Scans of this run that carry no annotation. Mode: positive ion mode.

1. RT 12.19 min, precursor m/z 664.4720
[
(233.8128,6%)
(239.2425,6%)
(523.4755,100%)
(524.4615,15%)
(524.4836,22%)
(606.3936,5%)
(664.4735,38%)
]

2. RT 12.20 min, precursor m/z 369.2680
[
(104.0671,26%)
(137.0601,40%)
(141.0016,30%)
(152.0669,58%)
(161.1328,36%)
(239.0984,100%)
(250.1447,30%)
(267.0753,52%)
(267.1364,38%)
(280.0925,27%)
(291.1996,45%)
(295.1439,29%)
(352.2166,69%)
(352.2291,52%)
]

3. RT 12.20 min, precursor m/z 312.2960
[
(88.0787,4%)
(88.0833,6%)
(116.1011,4%)
(116.1083,5%)
(130.1213,5%)
(185.1172,4%)
(214.1585,6%)
(228.2412,5%)
(256.2649,100%)
(257.2763,7%)
(271.1613,7%)
(273.1166,5%)
(281.0625,4%)
]

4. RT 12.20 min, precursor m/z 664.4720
[
(95.0983,3%)
(105.0736,6%)
(109.0998,4%)
(210.1060,7%)
(210.1133,10%)
(235.1332,3%)
(408.2423,3%)
(523.4761,59%)
(524.4698,28%)
(524.4952,7%)
(525.5178,3%)
(533.3886,4%)
(605.4868,5%)
(664.4723,100%)
]

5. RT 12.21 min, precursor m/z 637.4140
[
(255.2300,5%)
(283.2634,43%)
(305.1624,5%)
(311.3012,30%)
(353.1482,7%)
(505.3575,5%)
(506.3883,7%)
(522.0497,5%)
(540.8436,6%)
(551.3685,6%)
(563.3474,6%)
(576.3384,9%)
(579.2402,13%)
(637.4162,100%)
]

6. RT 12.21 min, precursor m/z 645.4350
[
(117.0893,35%)
(117.0953,57%)
(217.2076,37%)
(238.1445,34%)
(269.1173,43%)
(303.2104,37%)
(329.2143,35%)
(414.6543,100%)
(423.1935,34%)
(564.2980,41%)
(565.7581,35%)
(612.4192,84%)
(627.2091,56%)
(642.0768,35%)
]

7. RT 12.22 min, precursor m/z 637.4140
[
(124.1244,4%)
(283.2607,11%)
(311.2945,16%)
(335.2559,3%)
(375.0535,3%)
(402.2245,4%)
(452.3199,3%)
(580.4688,3%)
(590.8789,3%)
(597.4220,10%)
(614.8495,3%)
(616.0550,11%)
(619.3635,5%)
(637.4196,100%)
]

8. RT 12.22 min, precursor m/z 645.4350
[
(127.1028,9%)
(165.1161,9%)
(175.1308,10%)
(215.0535,15%)
(249.1188,9%)
(251.1641,35%)
(255.1673,14%)
(307.1523,11%)
(321.0597,9%)
(436.4376,19%)
(456.3347,12%)
(519.2677,13%)
(639.6529,14%)
(645.4404,100%)
]

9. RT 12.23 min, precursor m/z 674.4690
[
(117.0958,12%)
(213.1129,19%)
(227.1298,56%)
(383.2064,100%)
(384.2256,13%)
(401.2218,88%)
(401.2380,18%)
(469.3508,15%)
(483.3627,42%)
(483.3809,19%)
(484.3723,22%)
(639.4481,64%)
(640.4589,28%)
(674.4612,13%)
]

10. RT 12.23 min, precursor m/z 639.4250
[
(95.0950,39%)
(139.0677,32%)
(139.0797,70%)
(147.0781,40%)
(171.1004,34%)
(171.1090,89%)
(227.1340,37%)
(237.1723,38%)
(239.2367,100%)
(283.2692,60%)
(327.1484,66%)
(430.1599,41%)
(466.3740,35%)
(469.3477,49%)
]

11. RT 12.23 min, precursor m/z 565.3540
[
(137.0957,29%)
(199.0971,33%)
(211.0912,72%)
(212.1006,28%)
(227.1261,50%)
(282.2908,28%)
(325.1227,22%)
(377.2858,33%)
(393.2344,100%)
(399.2738,36%)
(421.2586,98%)
(422.2607,45%)
(442.8067,48%)
(509.3967,26%)
]

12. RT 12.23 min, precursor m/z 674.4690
[
(213.1123,61%)
(227.1294,66%)
(228.1358,23%)
(383.2056,96%)
(384.2120,19%)
(401.2134,52%)
(401.2307,22%)
(469.3577,46%)
(470.3460,21%)
(483.3655,43%)
(484.3693,17%)
(639.4450,100%)
(639.4811,16%)
(640.4494,71%)
]

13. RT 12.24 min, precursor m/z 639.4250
[
(115.0880,47%)
(125.1352,23%)
(157.0877,24%)
(171.1004,56%)
(239.2335,37%)
(253.0729,20%)
(327.1376,100%)
(328.1579,21%)
(335.2558,23%)
(365.2066,54%)
(383.2039,59%)
(469.3513,26%)
(503.3626,32%)
(622.6261,21%)
]

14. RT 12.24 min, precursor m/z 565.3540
[
(127.1179,3%)
(211.0967,26%)
(249.1103,5%)
(323.2045,3%)
(345.8065,3%)
(355.2831,8%)
(377.2576,3%)
(377.2739,5%)
(393.2208,20%)
(393.2422,4%)
(421.2547,8%)
(524.3278,4%)
(538.3542,15%)
(565.3615,100%)
]

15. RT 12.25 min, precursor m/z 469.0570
[
(80.0556,100%)
(83.0849,35%)
(111.0816,44%)
(125.0983,36%)
(135.0480,42%)
(139.0750,42%)
(149.0486,33%)
(157.0817,98%)
(157.0934,43%)
(180.9866,40%)
(213.1179,44%)
(239.2367,56%)
(354.1673,38%)
(451.3758,37%)
]

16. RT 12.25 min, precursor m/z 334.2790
[
(72.0842,11%)
(81.0733,13%)
(84.0514,9%)
(91.0561,15%)
(95.0818,11%)
(95.0876,9%)
(98.0602,100%)
(99.0616,11%)
(109.1011,11%)
(123.1203,10%)
(124.0740,20%)
(126.0957,17%)
(236.2096,12%)
(250.2171,15%)
]

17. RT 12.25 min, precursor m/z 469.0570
[
(83.0862,45%)
(97.0943,31%)
(133.0838,59%)
(157.0863,90%)
(221.1611,45%)
(226.1462,31%)
(239.2043,38%)
(256.1671,36%)
(391.3386,32%)
(424.3267,46%)
(429.2133,100%)
(429.2956,58%)
(451.3105,49%)
(469.0582,65%)
]

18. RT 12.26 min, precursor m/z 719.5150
[
(199.1533,44%)
(215.1431,67%)
(223.0018,76%)
(252.2027,78%)
(300.2982,100%)
(327.1976,46%)
(384.8422,44%)
(407.2847,61%)
(426.7807,44%)
(434.2909,48%)
(577.4287,50%)
(616.4498,52%)
(620.4673,81%)
(627.3734,65%)
]

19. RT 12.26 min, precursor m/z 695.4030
[
(93.0685,6%)
(139.1146,7%)
(148.0355,8%)
(294.1405,7%)
(311.2916,9%)
(357.2537,6%)
(390.1006,10%)
(486.3220,7%)
(527.2283,7%)
(563.3732,14%)
(597.5203,7%)
(623.4042,7%)
(677.2935,9%)
(695.4084,100%)
]

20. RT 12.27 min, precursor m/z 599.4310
[
(110.0722,32%)
(159.1040,26%)
(207.1036,31%)
(247.0694,100%)
(247.0822,43%)
(256.2719,26%)
(274.2267,40%)
(304.9548,26%)
(313.2927,83%)
(398.1940,24%)
(421.2603,46%)
(473.2204,24%)
(508.3376,27%)
(551.5073,30%)
]

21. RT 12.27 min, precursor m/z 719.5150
[
(101.0567,53%)
(164.1201,100%)
(170.9825,47%)
(386.1832,44%)
(445.2336,55%)
(507.3762,55%)
(579.0626,45%)
(599.5078,61%)
(605.4869,82%)
(664.9142,47%)
(673.4592,65%)
(675.3759,45%)
(683.4810,56%)
(687.0271,47%)
]

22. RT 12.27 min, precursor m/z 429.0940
[
(107.0850,59%)
(153.0966,59%)
(160.1245,56%)
(163.1475,59%)
(213.1661,74%)
(233.2232,71%)
(273.1373,56%)
(303.0935,71%)
(319.2151,100%)
(369.2996,65%)
(373.2362,65%)
(388.3119,65%)
(389.1963,59%)
(412.3458,59%)
]

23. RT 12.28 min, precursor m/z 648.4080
[
(118.0970,40%)
(184.0785,50%)
(292.1967,46%)
(319.2267,53%)
(387.2891,54%)
(414.3161,38%)
(445.3596,40%)
(472.0784,40%)
(509.3243,42%)
(535.4431,38%)
(597.6134,100%)
(612.9053,38%)
(613.9086,38%)
(630.3499,78%)
]

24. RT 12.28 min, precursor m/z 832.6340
[
(133.0905,14%)
(177.1111,18%)
(184.0876,16%)
(221.1416,16%)
(309.1908,11%)
(313.3105,16%)
(355.0690,23%)
(401.0021,16%)
(441.2768,12%)
(503.0497,12%)
(522.4172,14%)
(805.3679,12%)
(816.6204,14%)
(832.6401,100%)
]

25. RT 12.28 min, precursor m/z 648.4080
[
(59.0793,24%)
(166.1010,29%)
(254.1512,23%)
(289.1211,53%)
(324.1534,25%)
(440.3131,27%)
(483.1997,20%)
(499.3428,21%)
(517.5375,21%)
(535.3579,34%)
(536.2918,100%)
(561.5217,21%)
(612.3978,46%)
(612.4302,72%)
]

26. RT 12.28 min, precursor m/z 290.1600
[
(172.0935,67%)
(187.1216,48%)
(191.1819,23%)
(208.1098,43%)
(215.0728,100%)
(220.1262,32%)
(241.8040,23%)
(246.1353,23%)
(258.1240,26%)
(261.1505,25%)
(275.0960,44%)
(275.1669,77%)
(276.0950,23%)
(277.1000,23%)
]

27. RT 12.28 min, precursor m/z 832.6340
[
(133.0945,10%)
(166.0954,6%)
(177.1207,16%)
(221.0822,8%)
(221.1465,10%)
(265.1659,16%)
(313.3098,14%)
(355.0661,9%)
(357.3643,7%)
(490.4679,8%)
(524.4327,8%)
(571.4653,15%)
(815.6129,20%)
(832.6364,100%)
]

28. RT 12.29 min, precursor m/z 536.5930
[
(95.0849,33%)
(167.1514,45%)
(179.1471,58%)
(241.1677,32%)
(286.0199,30%)
(333.9391,30%)
(337.2282,34%)
(378.9158,37%)
(435.3422,30%)
(439.3019,37%)
(461.7533,33%)
(479.3217,100%)
(491.3888,36%)
(531.1948,38%)
]

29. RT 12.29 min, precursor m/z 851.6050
[
(130.0363,2%)
(210.1160,2%)
(400.2469,2%)
(490.3429,4%)
(592.8680,4%)
(622.9862,3%)
(625.7297,2%)
(628.5186,4%)
(734.4876,5%)
(791.4532,2%)
(794.5694,2%)
(815.5526,2%)
(836.5893,2%)
(851.6063,100%)
]

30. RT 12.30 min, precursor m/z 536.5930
[
(115.0832,64%)
(121.1036,31%)
(177.1748,46%)
(194.9437,31%)
(203.1454,31%)
(283.2769,36%)
(337.1086,42%)
(383.2982,37%)
(385.2755,100%)
(391.0237,33%)
(411.1236,38%)
(419.3481,42%)
(444.2215,66%)
(496.7536,48%)
]

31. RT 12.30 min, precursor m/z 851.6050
[
(194.1143,2%)
(304.9441,2%)
(392.2695,2%)
(422.1047,1%)
(508.3590,1%)
(666.4529,2%)
(718.3336,2%)
(770.9717,2%)
(772.4396,5%)
(781.8510,2%)
(794.4626,2%)
(794.6088,2%)
(817.5179,2%)
(851.6090,100%)
]

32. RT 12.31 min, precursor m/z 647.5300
[
(141.0954,37%)
(183.1849,37%)
(233.1705,39%)
(243.9334,42%)
(287.0532,36%)
(317.2922,40%)
(361.2385,45%)
(433.3304,37%)
(587.4539,49%)
(612.4036,95%)
(612.4278,100%)
(612.9083,91%)
(630.5146,42%)
(631.0579,39%)
]

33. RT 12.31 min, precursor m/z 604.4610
[
(149.1333,45%)
(187.1600,80%)
(257.0640,45%)
(268.2236,50%)
(278.1696,75%)
(300.1736,100%)
(333.1891,45%)
(376.3178,80%)
(402.1013,52%)
(433.3678,41%)
(524.3879,45%)
(578.2139,43%)
(582.3766,70%)
(587.3538,45%)
]

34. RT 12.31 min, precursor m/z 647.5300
[
(155.1127,26%)
(211.1044,28%)
(219.2172,28%)
(348.1006,41%)
(358.1978,29%)
(363.2622,45%)
(405.3245,40%)
(433.2943,32%)
(433.3295,36%)
(515.3275,36%)
(601.8869,100%)
(612.3969,62%)
(612.4324,34%)
(639.3998,30%)
]

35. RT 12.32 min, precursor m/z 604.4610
[
(123.0966,100%)
(137.1313,39%)
(157.0895,56%)
(175.1549,35%)
(211.0511,34%)
(396.7663,43%)
(441.9123,35%)
(487.3770,35%)
(499.2833,61%)
(545.4528,49%)
(563.3237,40%)
(574.4645,34%)
(586.4216,53%)
(587.4279,34%)
]

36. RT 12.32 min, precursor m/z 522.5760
[
(97.1014,50%)
(195.0953,56%)
(209.0933,100%)
(235.1452,92%)
(245.0765,58%)
(296.3276,50%)
(304.2504,48%)
(333.3183,71%)
(356.2916,50%)
(367.1740,71%)
(435.3725,79%)
(459.4162,50%)
(476.2733,85%)
(482.3306,77%)
]

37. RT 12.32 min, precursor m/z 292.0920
[
(135.1257,24%)
(167.0922,32%)
(177.1259,22%)
(193.0821,20%)
(205.1925,43%)
(209.1040,22%)
(209.1319,41%)
(221.1219,53%)
(222.1298,34%)
(233.0156,22%)
(249.1427,21%)
(262.0732,22%)
(277.1003,100%)
(286.7439,34%)
]

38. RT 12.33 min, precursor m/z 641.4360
[
(105.0782,20%)
(151.1536,17%)
(175.1329,10%)
(178.1152,14%)
(275.0387,32%)
(275.1417,15%)
(293.1564,12%)
(379.0072,10%)
(529.3386,20%)
(530.3302,15%)
(562.3969,10%)
(612.9240,16%)
(629.3330,10%)
(641.4299,100%)
]

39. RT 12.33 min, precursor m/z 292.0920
[
(91.0544,68%)
(95.0481,100%)
(100.0866,53%)
(107.0523,57%)
(107.0619,52%)
(121.1036,60%)
(129.0720,97%)
(163.0789,47%)
(165.0829,52%)
(207.1028,35%)
(234.1275,37%)
(263.0813,88%)
(277.0980,92%)
(277.1795,38%)
]

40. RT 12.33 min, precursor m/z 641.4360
[
(169.2022,58%)
(178.1163,74%)
(196.1458,46%)
(261.1154,72%)
(303.1705,62%)
(310.2753,62%)
(399.1937,55%)
(418.3852,100%)
(428.3709,51%)
(444.3269,43%)
(529.3340,70%)
(546.4990,43%)
(583.4037,42%)
(632.8807,53%)
]

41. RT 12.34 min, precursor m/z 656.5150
[
(89.0591,66%)
(99.1183,13%)
(131.0650,20%)
(133.0889,22%)
(309.1839,21%)
(313.3150,18%)
(389.0815,19%)
(471.2311,31%)
(537.3560,19%)
(612.0110,30%)
(613.9167,17%)
(633.6354,20%)
(639.4691,13%)
(639.5025,100%)
]

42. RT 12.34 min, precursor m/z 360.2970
[
(77.0473,7%)
(85.0994,9%)
(105.0693,100%)
(106.0718,13%)
(106.0779,9%)
(122.0965,17%)
(193.1110,8%)
(213.9622,9%)
(273.1460,7%)
(319.0739,17%)
(319.2361,7%)
(342.3403,8%)
(344.2360,12%)
(344.2525,11%)
]

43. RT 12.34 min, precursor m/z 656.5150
[
(89.0550,38%)
(111.1178,47%)
(133.0827,91%)
(133.0914,52%)
(177.1116,100%)
(221.1375,39%)
(269.2804,50%)
(314.3290,70%)
(357.3347,46%)
(358.1857,43%)
(617.3243,37%)
(639.4818,44%)
(639.5117,53%)
(640.5154,70%)
]

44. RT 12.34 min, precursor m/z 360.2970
[
(105.0723,100%)
(106.0770,19%)
(108.0752,10%)
(122.0981,26%)
(125.1066,9%)
(161.0433,10%)
(230.1230,9%)
(256.2634,14%)
(263.0472,16%)
(268.3036,10%)
(276.1092,9%)
(319.2223,10%)
(344.2398,8%)
(344.2591,10%)
]

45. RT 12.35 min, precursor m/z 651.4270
[
(171.0928,52%)
(274.1501,40%)
(301.1768,45%)
(357.1516,45%)
(395.2191,89%)
(397.2231,47%)
(469.3720,100%)
(533.3839,80%)
(533.9406,62%)
(556.5134,39%)
(607.5412,39%)
(615.4155,85%)
(616.4349,42%)
(636.6216,39%)
]

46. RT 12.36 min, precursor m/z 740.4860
[
(97.1070,58%)
(280.1840,100%)
(285.8394,61%)
(411.1415,62%)
(448.3463,59%)
(511.3244,58%)
(592.3721,55%)
(599.5167,64%)
(600.4462,59%)
(622.7866,55%)
(650.4058,62%)
(682.3701,72%)
(707.4913,50%)
(717.7248,66%)
]

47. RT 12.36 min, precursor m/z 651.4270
[
(83.0858,26%)
(125.0926,27%)
(171.1041,63%)
(227.1360,25%)
(395.2086,100%)
(397.2230,25%)
(463.3307,26%)
(465.3492,25%)
(477.3452,38%)
(477.3637,28%)
(491.3290,76%)
(530.4449,33%)
(615.4032,25%)
(621.3872,25%)
]

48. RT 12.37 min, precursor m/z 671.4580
[
(171.0978,15%)
(171.1050,18%)
(227.1272,59%)
(228.1414,11%)
(229.1441,10%)
(397.2108,20%)
(397.2271,44%)
(415.2444,28%)
(465.3557,12%)
(483.3718,100%)
(484.3780,20%)
(653.4639,19%)
(653.4827,11%)
(654.4677,30%)
]

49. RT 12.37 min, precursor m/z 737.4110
[
(164.0080,73%)
(255.0590,71%)
(265.1118,35%)
(283.1598,49%)
(308.2435,40%)
(313.2806,41%)
(335.2042,38%)
(427.9745,33%)
(545.2944,33%)
(657.1990,49%)
(689.3922,41%)
(695.4622,100%)
(708.4713,35%)
(709.3888,36%)
]

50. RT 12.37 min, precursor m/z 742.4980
[
(159.1038,1%)
(187.1040,1%)
(305.1353,1%)
(506.3666,1%)
(561.4350,1%)
(562.9014,1%)
(566.5251,2%)
(595.4212,1%)
(651.3007,1%)
(674.4296,1%)
(674.8124,1%)
(679.5067,1%)
(707.4925,2%)
(742.5090,100%)
]

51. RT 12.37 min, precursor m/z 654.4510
[
(126.0984,9%)
(133.9781,9%)
(171.1022,43%)
(219.1756,18%)
(221.0927,10%)
(227.1272,10%)
(245.1454,27%)
(272.2684,11%)
(398.2323,10%)
(484.3768,13%)
(551.7025,14%)
(612.4164,12%)
(636.4594,13%)
(654.4600,100%)
]

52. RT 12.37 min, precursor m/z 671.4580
[
(125.0982,16%)
(171.1020,32%)
(227.1285,100%)
(227.1384,24%)
(397.2252,67%)
(415.2304,15%)
(483.3624,48%)
(483.3845,50%)
(484.3547,9%)
(484.3728,36%)
(653.4474,27%)
(653.4741,40%)
(654.4615,24%)
(671.4656,76%)
]

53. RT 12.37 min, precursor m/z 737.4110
[
(175.1329,39%)
(212.1649,100%)
(255.0546,30%)
(272.0710,22%)
(425.1852,24%)
(472.1035,52%)
(492.4137,23%)
(534.4537,43%)
(597.4805,31%)
(615.4840,27%)
(623.3765,23%)
(640.4893,34%)
(695.4467,49%)
(730.7131,23%)
]

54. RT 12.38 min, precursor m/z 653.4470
[
(97.0967,15%)
(125.0833,14%)
(125.0976,50%)
(171.1015,100%)
(227.1314,78%)
(239.2383,22%)
(397.2229,57%)
(398.2256,13%)
(465.3555,35%)
(466.3660,13%)
(483.3675,21%)
(484.3708,13%)
(620.4203,19%)
(635.4548,16%)
]

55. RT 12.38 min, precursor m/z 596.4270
[
(97.1007,64%)
(117.0934,58%)
(134.0844,82%)
(173.1293,87%)
(269.2901,82%)
(277.2775,60%)
(310.2764,53%)
(311.3016,58%)
(385.6657,100%)
(398.3023,53%)
(502.3091,67%)
(539.3105,82%)
(556.3028,82%)
(561.5622,58%)
]

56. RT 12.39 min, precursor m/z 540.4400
[
(89.0629,21%)
(109.1020,15%)
(138.0881,38%)
(139.0850,24%)
(156.1015,89%)
(210.1633,19%)
(247.1687,19%)
(366.3722,25%)
(407.2310,18%)
(464.2249,15%)
(470.3205,16%)
(500.3333,14%)
(522.4429,67%)
(522.4600,100%)
]

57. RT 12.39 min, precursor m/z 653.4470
[
(109.1040,9%)
(125.0943,18%)
(153.0897,13%)
(171.1020,100%)
(227.1311,87%)
(239.2381,8%)
(245.1395,10%)
(305.1830,10%)
(397.2216,40%)
(397.2424,11%)
(465.3452,14%)
(466.3539,9%)
(483.3658,30%)
(484.3708,12%)
]

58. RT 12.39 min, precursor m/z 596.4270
[
(117.0580,80%)
(117.0978,73%)
(263.2466,59%)
(366.2676,91%)
(395.4027,100%)
(426.3733,64%)
(446.1037,66%)
(486.3581,59%)
(493.3014,57%)
(549.7127,59%)
(557.3292,93%)
(578.6109,59%)
(578.8550,59%)
(579.4468,57%)
]

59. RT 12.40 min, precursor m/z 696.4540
[
(311.2958,2%)
(475.1498,1%)
(506.3726,1%)
(508.3709,1%)
(696.4637,100%)
]

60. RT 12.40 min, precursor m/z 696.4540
[
(311.2927,2%)
(311.3062,2%)
(312.3000,1%)
(439.2256,1%)
(506.3579,1%)
(696.4640,100%)
]

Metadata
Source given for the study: cover crops
Preparation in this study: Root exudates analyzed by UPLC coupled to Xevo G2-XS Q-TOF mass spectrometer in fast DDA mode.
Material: root exudate
Data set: CoverCrop RootExudates LCMS/MS DDA
Keywords: cover crops
Repository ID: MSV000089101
